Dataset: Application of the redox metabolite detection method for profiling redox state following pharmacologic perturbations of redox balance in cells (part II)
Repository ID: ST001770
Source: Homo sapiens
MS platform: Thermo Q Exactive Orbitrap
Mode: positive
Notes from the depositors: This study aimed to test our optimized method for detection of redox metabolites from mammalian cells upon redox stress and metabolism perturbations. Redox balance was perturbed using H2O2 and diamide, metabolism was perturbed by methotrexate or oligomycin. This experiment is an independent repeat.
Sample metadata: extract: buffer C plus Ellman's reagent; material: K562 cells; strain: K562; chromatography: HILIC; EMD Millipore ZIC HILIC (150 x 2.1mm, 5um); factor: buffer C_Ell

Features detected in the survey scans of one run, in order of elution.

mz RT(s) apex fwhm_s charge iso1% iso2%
172.152 157 7.9e4 15 - - -
72.044 159 9.1e5 6 - - -
332.330 159 7.7e5 56 1 37 -
515.169 159 5.9e5 32 1 33 -
260.185 159 4.8e5 19 - - -
431.036 159 4.0e5 22 - - -
172.115 159 3.4e5 41 - - -
89.060 159 3.1e5 11 - - -
184.181 159 2.9e5 45 - - -
76.039 159 2.3e5 11 - - -
313.142 159 1.8e5 37 - - -
402.357 159 1.7e5 22 - - -
532.384 159 1.4e5 22 - - -
288.155 159 1.2e5 9 - - -
372.096 159 1.1e5 9 - - -
251.185 159 1.0e5 28 - - -
119.089 159 9.3e4 11 - - -
437.046 159 8.8e4 15 - - -
196.154 161 5.5e5 11 - - -
152.100 161 3.6e5 11 - - -
448.362 161 2.9e5 41 - - -
425.137 161 2.9e5 13 - - -
433.330 161 1.9e5 37 - - -
402.176 161 1.7e5 11 - - -
154.044 161 1.6e5 30 - - -
360.362 163 3.7e5 43 - - -
115.123 163 1.8e5 11 - - -
211.107 163 1.8e5 9 - - -
175.104 165 8.6e5 6 - - -
90.055 165 3.8e5 15 - - -
304.299 165 3.3e5 45 - - -
304.270 165 3.0e5 6 - - -
304.197 167 4.2e5 9 - - -
296.098 167 3.8e5 11 - - -
773.586 167 1.8e5 13 - - -
213.074 169 1.0e6 13 - - -
73.048 169 5.5e5 17 - - -
86.071 169 5.2e5 13 - - -
175.436 169 4.8e5 13 - - -
174.804 169 4.1e5 15 - - -
152.043 169 4.0e5 9 - - -
185.165 169 3.9e5 52 - - -
249.204 169 3.0e5 17 - - -
102.066 169 3.0e5 11 - - -
130.022 169 2.7e5 11 - - -
175.102 172 7.5e5 9 - - -
175.100 172 5.0e5 13 - - -
103.074 172 4.2e5 13 - - -
84.620 172 3.2e5 28 - - -
356.278 172 3.0e5 73 - - -
175.057 174 8.6e5 6 - - -
175.139 174 4.7e5 9 - - -
705.582 174 3.7e5 19 - - -
360.362 174 2.8e5 30 - - -
402.176 174 2.7e5 17 - - -
122.096 174 2.4e5 116 - - -
87.510 174 1.2e5 11 - - -
130.067 176 6.7e5 9 - - -
175.182 176 4.4e5 6 - - -
138.102 176 3.9e5 131 - - -
812.614 176 3.1e5 32 1 56 -
748.611 176 3.0e5 30 - - -
780.551 176 2.5e5 24 - - -
807.571 176 2.3e5 15 - - -
391.283 176 2.2e5 66 - - -
731.604 176 2.0e5 26 - - -
816.642 176 1.8e5 34 - - -
798.538 176 1.7e5 15 - - -
212.212 176 1.6e5 28 - - -
705.523 176 1.4e5 11 - - -
785.650 176 1.3e5 39 - - -
678.505 176 1.3e5 28 - - -
155.081 178 8.4e5 11 - - -
180.065 178 6.8e5 13 - - -
174.055 178 5.4e5 13 - - -
813.682 178 4.2e5 28 - - -
178.122 178 3.6e5 82 - - -
83.060 178 3.6e5 17 - - -
834.599 178 3.1e5 24 1 44 -
772.583 178 2.6e5 22 - - -
692.556 178 2.3e5 47 - - -
275.105 178 2.2e5 11 - - -
730.536 178 1.8e5 22 - - -
514.931 178 1.7e5 11 - - -
664.461 178 1.5e5 15 - - -
690.541 178 1.5e5 22 - - -
116.070 178 1.2e5 15 - - -
415.210 178 1.2e5 11 - - -
425.137 180 5.2e5 15 1 28 -
123.059 180 4.7e5 9 - - -
79.021 180 4.6e5 9 - - -
234.076 180 4.6e5 67 - - -
192.069 180 3.9e5 11 - - -
105.033 180 3.1e5 11 - - -
716.557 180 1.5e5 37 - - -
129.138 180 1.4e5 26 - - -
250.050 180 1.3e5 19 - - -
272.185 180 1.2e5 13 - - -
166.086 180 1.1e5 11 - - -
800.614 180 1.1e5 19 - - -
716.522 180 6.7e4 15 - - -
129.075 182 6.8e5 9 - - -
190.050 182 6.0e5 13 - - -
268.960 182 5.9e5 30 - - -
124.052 182 5.0e5 9 - - -
144.065 182 2.6e5 19 - - -
85.028 182 2.0e5 9 - - -
814.685 182 1.8e5 45 - - -
187.096 182 1.4e5 15 - - -
292.165 182 1.2e5 11 - - -
128.953 182 1.2e5 17 - - -
150.058 182 1.2e5 13 - - -
75.093 182 1.0e5 39 - - -
182.165 182 1.0e5 28 - - -
462.146 182 9.6e4 26 - - -
277.118 182 9.4e4 9 - - -
247.167 185 3.3e5 11 - - -
431.383 185 3.1e5 56 - - -
331.001 185 3.0e5 94 - - -
436.341 185 2.2e5 45 - - -
330.165 185 2.1e5 15 - - -
100.112 185 1.5e5 30 - - -
247.107 185 1.5e5 15 - - -
72.081 185 1.3e5 54 - - -
364.136 185 1.1e5 28 - - -
842.658 185 1.1e5 11 - - -
632.170 185 1.1e5 19 1 60 -
252.997 185 9.9e4 32 - - -
477.151 185 9.5e4 9 - - -
791.624 185 8.2e4 13 - - -
205.086 185 7.5e4 13 - - -
84.284 185 5.3e4 15 - - -
146.165 187 9.1e5 28 1 11 -
263.095 187 7.6e5 15 - - -
252.109 187 4.8e5 15 - - -
170.092 187 4.7e5 15 - - -
179.103 187 2.6e5 13 - - -
381.166 187 2.5e5 45 - - -
464.373 187 2.1e5 49 - - -
770.602 187 1.9e5 24 - - -
775.601 187 1.4e5 26 - - -
760.654 187 1.4e5 26 - - -
156.065 187 1.3e5 47 - - -
792.587 187 1.3e5 13 - - -
490.109 187 1.3e5 9 - - -
253.127 187 1.2e5 15 - - -
693.560 187 1.1e5 32 - - -
488.357 187 1.0e5 28 - - -
241.154 187 1.0e5 11 - - -
188.128 187 9.7e4 17 - - -
532.439 187 9.1e4 36 - - -
308.952 187 9.0e4 13 - - -
369.351 187 8.7e4 15 - - -
412.153 187 7.0e4 9 - - -
142.086 187 6.2e4 9 - - -
78.173 187 5.3e4 13 - - -
339.263 189 8.4e5 54 - - -
194.084 189 2.3e5 41 - - -
170.117 189 2.2e5 19 - - -
285.199 189 1.9e5 43 - - -
504.887 189 1.8e5 22 - - -
233.185 189 1.3e5 13 - - -
383.399 189 1.3e5 22 - - -
142.122 189 1.2e5 22 - - -
246.274 189 1.1e5 13 - - -
171.185 189 1.1e5 30 - - -
298.185 189 9.2e4 13 - - -
149.013 189 9.1e4 11 - - -
415.001 189 8.5e4 13 - - -
211.200 189 8.4e4 26 - - -
382.159 189 7.5e4 13 - - -
90.091 189 7.0e4 11 - - -
153.091 189 6.7e4 9 - - -
169.133 189 6.6e4 17 - - -
219.195 189 6.6e4 24 - - -
261.242 189 6.4e4 9 - - -
399.026 191 4.6e5 15 - - -
400.120 191 2.4e5 15 1 31 -
250.092 191 1.8e5 13 - - -
103.955 191 1.7e5 22 - - -
393.018 191 1.4e5 11 - - -
144.138 191 1.3e5 41 - - -
119.089 191 1.0e5 26 - - -
128.070 191 9.8e4 15 - - -
121.966 191 7.9e4 9 - - -
471.104 191 7.8e4 11 - - -
105.954 191 7.7e4 9 - - -
161.092 191 7.7e4 17 - - -
154.086 191 7.5e4 26 - - -
233.914 191 7.3e4 9 - - -
152.047 193 4.7e5 79 - - -
482.905 193 4.3e5 28 - - -
228.195 193 2.7e5 73 - - -
377.044 193 2.6e5 15 - - -
239.175 193 2.3e5 22 - - -
355.040 193 2.2e5 13 - - -
126.066 193 1.7e5 13 - - -
228.232 193 1.6e5 66 - - -
480.948 193 1.4e5 32 - - -
145.170 193 1.4e5 32 - - -
